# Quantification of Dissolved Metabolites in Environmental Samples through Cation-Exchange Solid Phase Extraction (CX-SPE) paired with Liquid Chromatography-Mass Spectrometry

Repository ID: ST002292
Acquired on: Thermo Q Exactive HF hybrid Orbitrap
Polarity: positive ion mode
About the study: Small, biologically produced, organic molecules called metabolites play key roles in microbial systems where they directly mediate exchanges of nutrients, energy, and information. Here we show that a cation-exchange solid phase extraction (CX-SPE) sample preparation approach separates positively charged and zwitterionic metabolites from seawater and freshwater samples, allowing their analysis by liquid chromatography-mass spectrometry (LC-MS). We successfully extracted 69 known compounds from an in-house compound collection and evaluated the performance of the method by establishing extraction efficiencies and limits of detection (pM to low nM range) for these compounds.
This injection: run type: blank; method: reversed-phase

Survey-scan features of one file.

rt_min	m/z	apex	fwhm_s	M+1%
2.13	365.158	1.0e5	4	-
2.14	124.019	1.0e5	19	-
2.14	119.040	1.0e5	31	-
2.14	348.958	1.1e5	2	-
2.14	139.988	1.1e5	4	-
2.15	177.055	1.6e5	3	-
2.15	165.046	1.1e5	17	-
2.15	121.021	3.5e5	5	-
2.15	261.131	1.2e5	5	-
2.15	308.446	1.2e5	7	-
2.15	128.107	1.1e5	17	-
2.15	537.895	1.1e5	6	-
2.15	152.016	1.0e5	5	-
2.15	120.366	9.8e4	2	-
2.16	163.133	9.7e4	9	-
2.16	219.048	3.2e5	2	-
2.16	359.211	1.8e5	4	-
2.16	355.474	1.1e5	7	-
2.17	241.663	1.4e5	3	-
2.17	222.530	2.5e5	9	-
2.17	386.239	1.9e5	3	-
2.17	186.034	1.2e5	15	-
2.17	126.998	9.5e4	19	-
2.18	341.181	2.1e5	4	-
2.18	363.163	1.8e5	4	-
2.18	136.022	1.2e5	33	-
2.18	148.523	1.0e5	2	-
2.18	271.973	1.6e5	21	-
2.19	232.977	1.1e5	3	-
2.20	110.522	1.5e5	7	-
2.20	139.988	1.3e5	4	-
2.20	185.982	1.3e5	4	-
2.21	123.023	1.2e5	23	-
2.21	576.889	1.1e5	5	-
2.21	317.451	1.1e5	6	-
2.21	444.915	1.1e5	11	-
2.21	241.662	1.2e5	3	-
2.21	524.899	1.0e5	6	-
2.21	133.007	9.8e4	4	-
2.22	260.465	1.0e5	5	-
2.22	223.040	9.5e4	26	-
2.23	149.023	1.3e5	7	-
2.23	260.151	1.7e5	16	-
2.23	232.978	1.4e5	9	-
2.23	274.122	1.2e5	24	-
2.24	187.993	1.8e5	2	-
2.24	104.031	1.4e5	23	-
2.24	227.176	1.1e5	3	-
2.24	324.924	1.2e5	5	-
2.24	164.067	1.1e5	13	-
2.24	236.950	1.0e5	13	-
2.24	163.030	1.0e5	5	-
2.25	219.092	5.0e5	3	-
2.25	234.056	2.2e5	3	-
2.25	224.071	2.1e5	3	-
2.25	177.011	1.2e5	11	-
2.25	206.061	1.1e5	3	-
2.25	141.091	1.0e5	23	-
2.25	275.939	9.8e4	14	-
2.26	145.019	2.0e5	3	-
2.26	165.985	3.7e5	5	-
2.26	158.521	1.2e5	2	-
2.27	343.966	9.8e4	2	-
2.28	110.522	1.2e5	2	-
2.28	190.945	1.0e5	18	-
2.28	183.989	9.7e4	8	-
2.28	464.921	9.6e4	39	-
2.29	219.048	3.2e5	2	-
2.29	355.474	1.0e5	7	-
2.29	154.159	3.3e5	4	-
2.29	325.963	1.3e5	4	-
2.29	122.097	9.6e4	13	-
2.30	110.522	1.6e5	2	-
2.30	302.953	1.3e5	13	-
2.30	99.014	1.0e5	2	-
2.30	136.524	9.5e4	13	-
2.30	177.010	1.2e5	6	-
2.30	436.927	1.2e5	24	-
2.30	390.038	1.1e5	15	-
2.30	92.523	9.9e4	10	-
2.30	375.292	9.5e4	9	-
2.31	139.988	1.1e5	8	-
2.31	563.317	1.1e5	40	-
2.31	152.016	1.2e5	16	-
2.32	194.508	1.3e5	7	-
2.32	156.987	2.0e5	5	-
2.32	235.659	1.6e5	8	-
2.32	144.081	1.0e5	7	-
2.33	219.048	3.1e5	2	-
2.33	121.021	4.0e5	33	-
2.33	324.924	1.0e5	12	-
2.34	360.918	9.4e4	3	-
2.34	261.131	1.9e5	1	-
2.34	139.988	1.2e5	5	-
2.34	200.014	1.1e5	3	-
2.34	167.999	9.4e4	8	-
2.35	109.023	1.6e5	2	-
2.35	197.500	1.2e5	8	-
2.35	116.107	5.5e5	4	-
2.35	219.048	3.2e5	6	-
